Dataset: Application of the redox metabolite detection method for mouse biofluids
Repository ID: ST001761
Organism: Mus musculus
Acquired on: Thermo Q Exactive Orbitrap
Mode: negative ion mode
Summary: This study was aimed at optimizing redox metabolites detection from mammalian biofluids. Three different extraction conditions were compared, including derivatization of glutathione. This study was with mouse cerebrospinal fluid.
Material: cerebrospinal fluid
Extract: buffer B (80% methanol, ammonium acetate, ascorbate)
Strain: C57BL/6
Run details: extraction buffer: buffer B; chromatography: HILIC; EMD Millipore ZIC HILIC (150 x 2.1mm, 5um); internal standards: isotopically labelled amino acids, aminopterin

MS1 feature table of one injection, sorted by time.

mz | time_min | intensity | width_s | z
134.047 | 12.68 | 2.5e4 | 18 | -
152.989 | 12.68 | 2.0e4 | 11 | -
265.164 | 12.68 | 1.7e4 | 30 | -
166.066 | 12.72 | 2.1e4 | 50 | -
234.872 | 12.72 | 2.1e4 | 15 | -
212.002 | 12.76 | 2.9e4 | 171 | -
156.955 | 12.76 | 2.2e4 | 74 | -
136.033 | 12.76 | 2.0e4 | 11 | -
130.051 | 12.76 | 1.8e4 | 55 | -
172.917 | 12.79 | 2.0e4 | 18 | -
166.023 | 12.79 | 1.8e4 | 22 | -
94.030 | 12.79 | 1.7e4 | 33 | -
242.873 | 12.83 | 1.9e4 | 10 | -
154.947 | 12.86 | 1.3e5 | 174 | -
240.871 | 12.86 | 3.0e4 | 20 | -
123.045 | 12.86 | 2.4e4 | 53 | -
257.925 | 12.86 | 2.1e4 | 21 | -
163.077 | 12.86 | 2.0e4 | 35 | -
238.870 | 12.86 | 1.9e4 | 21 | -
183.139 | 12.86 | 1.9e4 | 18 | -
237.871 | 12.86 | 1.8e4 | 11 | -
131.083 | 12.90 | 4.6e4 | 22 | -
321.047 | 12.90 | 2.5e4 | 5 | -
251.016 | 12.90 | 1.8e4 | 8 | -
126.020 | 12.94 | 2.3e4 | 53 | -
136.033 | 12.94 | 1.9e4 | 24 | -
97.030 | 12.94 | 1.8e4 | 18 | -
291.160 | 12.94 | 1.6e4 | 7 | -
96.977 | 13.01 | 7.5e4 | 20 | -
199.134 | 13.01 | 2.7e4 | 13 | -
223.077 | 13.01 | 2.1e4 | 13 | -
134.047 | 13.05 | 2.5e4 | 13 | -
286.922 | 13.05 | 2.2e4 | 32 | -
159.030 | 13.05 | 1.9e4 | 20 | -
173.046 | 13.05 | 1.8e4 | 11 | -
278.882 | 13.05 | 1.7e4 | 8 | -
288.887 | 13.08 | 2.8e4 | 24 | -
155.947 | 13.08 | 1.9e4 | 39 | -
134.973 | 13.12 | 3.6e4 | 135 | -
166.015 | 13.12 | 2.5e4 | 50 | -
